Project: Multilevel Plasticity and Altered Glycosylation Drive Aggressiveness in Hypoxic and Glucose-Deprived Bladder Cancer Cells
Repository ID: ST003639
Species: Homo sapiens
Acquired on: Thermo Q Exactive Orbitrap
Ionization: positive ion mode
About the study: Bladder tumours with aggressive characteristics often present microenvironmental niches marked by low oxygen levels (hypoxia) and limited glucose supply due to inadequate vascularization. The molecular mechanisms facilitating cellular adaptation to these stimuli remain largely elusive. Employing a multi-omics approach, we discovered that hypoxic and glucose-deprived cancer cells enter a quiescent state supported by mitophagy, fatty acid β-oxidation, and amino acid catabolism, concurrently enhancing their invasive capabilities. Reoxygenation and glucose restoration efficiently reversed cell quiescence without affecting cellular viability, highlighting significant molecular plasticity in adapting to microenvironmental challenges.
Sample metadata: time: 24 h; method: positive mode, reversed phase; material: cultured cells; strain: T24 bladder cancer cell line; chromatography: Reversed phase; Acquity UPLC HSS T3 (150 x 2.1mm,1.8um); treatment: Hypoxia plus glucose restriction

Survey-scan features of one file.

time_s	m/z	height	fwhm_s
944	161.0502	2.3e5	15
944	154.9383	1.6e5	28
944	176.0319	1.6e5	26
944	331.8956	1.3e5	12
944	186.4862	1.2e5	12
944	174.9782	1.1e5	14
944	165.9730	1.0e5	14
944	187.9986	1.0e5	15
944	119.0399	8.8e4	91
945	162.9494	2.2e5	24
945	172.0184	2.1e5	26
945	297.9255	2.0e5	19
945	158.0393	1.6e5	27
945	281.9531	1.4e5	15
945	199.0294	1.4e5	16
945	202.1018	1.4e5	26
945	237.0273	1.3e5	35
945	129.0242	1.1e5	21
945	261.9589	9.9e4	11
945	126.9723	9.6e4	55
945	132.0036	8.6e4	73
945	217.9902	8.0e4	10
945	137.0001	7.2e4	20
947	197.0009	3.0e5	36
947	190.9443	2.8e5	26
947	184.0027	2.3e5	19
947	180.0269	2.2e5	19
947	221.0169	2.2e5	17
947	143.0298	1.3e5	16
947	325.9205	1.1e5	12
947	143.0491	1.0e5	19
947	83.0153	9.5e4	18
948	171.0345	3.4e5	17
948	328.9150	3.3e5	21
948	143.0349	2.4e5	16
948	143.0865	2.2e5	19
948	245.9479	1.9e5	16
948	183.9856	1.5e5	35
948	90.0073	1.4e5	25
948	255.0440	1.3e5	25
948	102.0409	1.2e5	46
948	217.9531	1.1e5	14
948	162.0340	1.0e5	34
948	157.0111	9.4e4	24
948	219.9723	8.1e4	10
948	143.1258	7.5e4	9
948	181.1223	7.2e4	9
948	182.9190	7.0e4	19
949	103.0168	2.6e5	36
949	113.9597	2.0e5	15
949	170.9851	1.9e5	28
949	143.0574	1.3e5	19
949	174.0343	9.7e4	11
949	228.1175	8.3e4	13
949	115.9681	8.2e4	44
949	102.0101	7.9e4	9
949	177.1638	7.8e4	10
949	240.0478	7.2e4	11
950	155.9872	1.4e5	28
950	339.1382	1.1e5	27
950	248.9471	1.0e5	14
950	175.0546	9.9e4	37
950	126.0915	8.2e4	421
950	235.1693	6.2e4	10
952	155.0413	1.6e5	29
952	120.0283	1.3e5	43
952	154.9849	1.3e5	24
952	141.9646	1.1e5	23
952	120.0203	1.0e5	10
952	150.9511	9.9e4	34
952	108.0009	9.5e4	23
952	392.8654	9.2e4	14
954	113.9311	2.9e5	38
954	167.9820	2.2e5	27
954	139.9823	1.9e5	45
954	153.0110	1.9e5	22
954	127.9670	1.5e5	24
954	109.9895	1.3e5	34
954	265.9662	1.3e5	32
954	120.0193	1.1e5	55
954	160.0549	1.1e5	59
954	122.0281	1.1e5	62
954	237.9715	1.0e5	24
955	113.9673	2.9e5	17
955	147.9705	2.4e5	16
955	242.0347	2.3e5	24
955	113.9510	1.7e5	10
955	153.9825	1.4e5	21
955	296.9177	1.3e5	24
955	236.9511	1.3e5	19
955	143.0222	1.3e5	20
955	214.4564	1.2e5	18
955	98.4864	8.3e4	40
955	512.4754	8.3e4	16
955	120.0108	8.0e4	17
955	80.0253	6.4e4	10
957	299.9126	3.4e5	22
957	215.0238	1.8e5	36
957	113.9767	1.5e5	24
957	170.4695	1.2e5	22
957	136.0383	1.0e5	30
957	238.4339	9.5e4	15
957	199.0128	7.9e4	11
957	74.0330	7.1e4	7
957	89.5298	6.4e4	16
958	172.9934	2.4e5	22
958	249.9701	1.7e5	31
958	202.9480	1.6e5	30
958	141.9645	1.2e5	14
958	98.5157	1.0e5	58
958	237.9349	1.0e5	49
958	153.9978	9.9e4	47
958	98.5385	8.8e4	22
958	202.0119	8.8e4	49
958	208.9804	8.6e4	20
958	172.9900	7.5e4	10
959	204.0447	1.6e5	37
959	113.9571	1.2e5	41
959	89.5103	1.0e5	17
959	231.0552	1.0e5	47
959	404.8160	8.7e4	12
959	108.0448	7.0e4	115
960	113.9598	2.6e5	20
960	136.0163	1.7e5	20
960	186.0086	1.6e5	25
960	130.9771	1.5e5	6
960	188.4716	1.2e5	11
960	83.0395	1.2e5	34
960	167.9538	1.1e5	56
960	208.4198	1.1e5	29
960	132.9766	7.8e4	15
960	351.8390	6.9e4	11
960	162.9737	6.6e4	7
962	113.9961	3.1e5	39
962	130.9612	1.6e5	14
962	214.0036	1.5e5	25
962	113.9697	1.5e5	36
962	206.4342	1.4e5	21
962	494.8113	1.4e5	30
962	194.9263	1.1e5	15
962	102.9481	8.2e4	11
963	303.8836	3.1e5	52
963	130.9717	1.7e5	89
963	273.8934	1.5e5	38
963	173.0135	1.2e5	29
963	265.9807	1.1e5	58
964	162.9926	1.5e5	47
964	229.0395	1.1e5	40
964	127.0470	7.6e4	11
965	130.9260	2.0e5	27
965	257.0708	1.1e5	58
965	130.9739	9.7e4	58
965	130.9502	8.4e4	18
965	396.0863	6.7e4	27
967	130.9706	1.5e5	29
967	130.9823	1.1e5	13
967	195.9489	1.0e5	51
967	136.0294	8.8e4	11
967	126.0914	8.5e4	62
967	259.0500	8.5e4	24
967	218.0236	8.4e4	79
968	113.9602	2.2e5	36
968	136.0162	1.8e5	23
968	130.9569	8.2e4	24
969	132.9706	1.2e5	64
969	141.9523	9.3e4	10
970	132.9647	9.6e4	52
970	131.9636	8.7e4	24
970	121.0078	5.8e4	9
972	130.9624	1.4e5	50
973	128.9117	8.0e4	14
973	157.0111	7.4e4	8
973	151.9497	7.1e4	10
973	132.9765	7.0e4	10
973	193.1588	6.3e4	10
974	250.0133	1.9e5	56
974	234.9471	8.9e4	99
974	190.9874	8.3e4	33
974	128.9899	7.8e4	43
974	173.9806	7.1e4	37
975	251.9141	1.2e5	87
977	141.9526	8.2e4	8
977	470.8116	7.3e4	16
977	193.0876	7.1e4	26
978	139.0205	9.2e4	30
978	160.9720	7.8e4	37
978	292.0602	7.1e4	43
978	102.9481	6.7e4	29
978	162.9738	6.5e4	10
979	170.0965	7.1e4	55
980	117.1025	5.1e4	10
982	136.0637	2.0e5	44
983	120.0279	8.1e4	24
983	281.1649	7.4e4	35
983	116.9722	7.0e4	56
983	351.8389	6.3e4	11
983	207.9854	6.1e4	12
983	258.8968	5.9e4	17
984	141.9646	1.6e5	11
984	210.9328	8.1e4	47
984	84.0120	7.3e4	8
984	157.9774	6.0e4	9
987	264.8728	6.1e4	9
987	162.9563	5.8e4	24
988	113.9705	9.3e4	11
989	512.4756	9.3e4	19
989	204.0081	8.9e4	52
991	136.0648	1.8e5	9
991	113.9972	1.6e5	9
991	157.0111	7.5e4	6
992	106.0085	6.9e4	29
992	115.5389	6.8e4	19
992	259.0498	6.1e4	10
993	113.9602	1.7e5	42
993	136.0163	1.6e5	38
993	178.9459	1.0e5	73
993	141.9526	9.3e4	32
993	121.0077	8.6e4	46
994	143.1258	9.1e4	100
994	88.0238	8.7e4	53
996	140.1149	7.4e4	50
997	99.0141	2.8e5	5
997	80.0253	8.3e4	50
997	150.9510	6.6e4	28
1000	141.9645	1.6e5	21
1000	130.9772	1.2e5	59
1000	139.0206	8.6e4	22
1000	105.0340	7.0e4	69
1000	149.0448	6.2e4	13
1000	172.1121	5.5e4	14
1001	143.9626	6.7e4	26
1001	246.8621	6.1e4	18
1002	160.9718	9.6e4	22
1002	162.9737	6.7e4	23
1002	157.0111	6.0e4	12
1003	136.0166	1.6e5	29
1003	232.0137	7.1e4	8
1003	120.0192	6.4e4	24
1003	128.9120	5.9e4	25
1005	162.0549	6.8e4	33
1006	136.0836	7.0e4	28
1007	136.0641	2.0e5	23
1007	86.5063	7.1e4	31
1007	115.9682	6.3e4	22
1009	183.1380	7.1e4	47
1010	97.0290	6.5e4	26
1010	241.0683	5.8e4	9
1011	131.0858	7.6e4	59
1011	104.0428	6.7e4	42
1011	162.9563	6.0e4	13
1012	113.9973	1.6e5	31
1012	100.9322	7.0e4	38
1014	247.9037	5.9e4	19
1014	199.0129	5.6e4	11
1016	99.0142	3.1e5	22
1018	139.0200	7.2e4	13
1018	122.0281	6.4e4	27
1018	173.0135	6.3e4	5
1019	141.9645	1.6e5	17
1019	120.0280	7.4e4	27
1019	136.0836	6.2e4	45
1019	195.1380	6.0e4	31
1020	141.9539	8.8e4	13
1022	135.9804	1.9e5	18
1022	113.9324	1.6e5	18
1022	219.0314	7.3e4	50
1022	143.1432	6.5e4	81
1022	241.0682	6.2e4	7
1022	132.0808	5.9e4	21
1022	132.0036	5.5e4	8
1023	136.0173	2.2e5	12
1023	113.9607	1.9e5	25
1023	130.9625	1.2e5	9
1023	136.0309	1.0e5	62
1023	101.9504	5.7e4	15
1023	132.9766	5.0e4	26
1025	136.0162	1.8e5	30
1025	136.0651	1.7e5	15
1025	113.9708	1.1e5	49
1025	141.9528	9.9e4	54
1025	160.9720	9.2e4	30
1025	149.0449	6.3e4	21
1025	126.9723	5.6e4	12
1025	235.2055	5.1e4	17
1027	98.5157	7.3e4	31
1028	90.0090	1.6e5	17
1028	141.9645	1.5e5	19
1028	176.0318	6.8e4	45
1029	136.0381	1.1e5	23
1029	113.9767	1.0e5	38
1029	170.0965	7.2e4	9
1029	130.9821	7.1e4	22
1029	119.0496	7.1e4	13
1029	281.1651	6.3e4	14
1031	102.0223	7.3e4	42
1031	258.8966	6.2e4	37
1031	141.9489	5.5e4	26
1032	184.0026	7.2e4	10
1033	113.9600	1.5e5	54
1033	98.5157	8.0e4	28
1033	297.9256	6.8e4	18
1033	109.0111	6.2e4	21
1034	115.9681	6.6e4	13
1034	132.9028	5.7e4	32
1036	130.9623	8.5e4	15
1036	139.0194	7.4e4	25
1036	179.1179	6.8e4	36
1036	162.0550	5.5e4	13
1038	121.0077	6.8e4	25
1038	83.0611	6.8e4	8
1038	160.0549	6.2e4	18
1038	141.9825	5.8e4	10
1039	116.9722	6.0e4	14
1041	512.4755	8.3e4	23
1041	151.0965	5.8e4	21
1041	164.1071	5.7e4	14
1042	86.5062	6.1e4	9
1042	119.9606	5.3e4	8
1043	141.9645	1.5e5	14
1043	273.8935	6.1e4	21
1043	199.0128	5.8e4	25
1043	120.0193	5.6e4	19
1045	90.0090	2.1e5	19
1045	122.0281	6.9e4	6
1045	142.0349	6.2e4	12
1045	179.1431	5.8e4	13
1046	135.9804	1.7e5	21
1046	113.9324	1.6e5	21
1046	141.9531	9.6e4	44
1046	130.9275	9.4e4	14
1046	141.9146	9.2e4	14
1046	131.0073	9.2e4	12
1046	160.9711	8.5e4	41
1046	106.0084	5.9e4	31
1047	139.0201	8.3e4	32
1047	219.1128	7.4e4	22
1047	142.9557	7.0e4	31
1047	120.0284	6.0e4	30
1049	142.0047	9.7e4	12
1049	241.0683	6.6e4	41
1049	237.1161	5.5e4	26
1049	84.0120	5.2e4	18
1052	90.0090	1.8e5	6
1052	172.1120	6.0e4	10
1054	126.9722	6.0e4	21
1055	115.5389	6.4e4	16
1055	102.5360	6.1e4	9
1056	141.9645	1.5e5	9
1056	151.9497	5.3e4	10
1056	119.0399	5.3e4	17
1058	113.9512	1.1e5	32
1058	98.5157	7.9e4	9
1059	232.0137	5.5e4	9
1060	141.9645	1.7e5	19
1060	179.1431	6.3e4	8
1060	122.0281	6.2e4	8
1060	242.0346	6.2e4	47
1062	130.9716	9.8e4	6
1062	120.0283	6.6e4	26
1062	105.0340	6.1e4	14
1063	184.0029	7.3e4	10
1065	218.0237	7.6e4	19
1065	164.1150	6.9e4	93
1067	172.1121	5.7e4	12
1069	257.0708	5.1e4	10
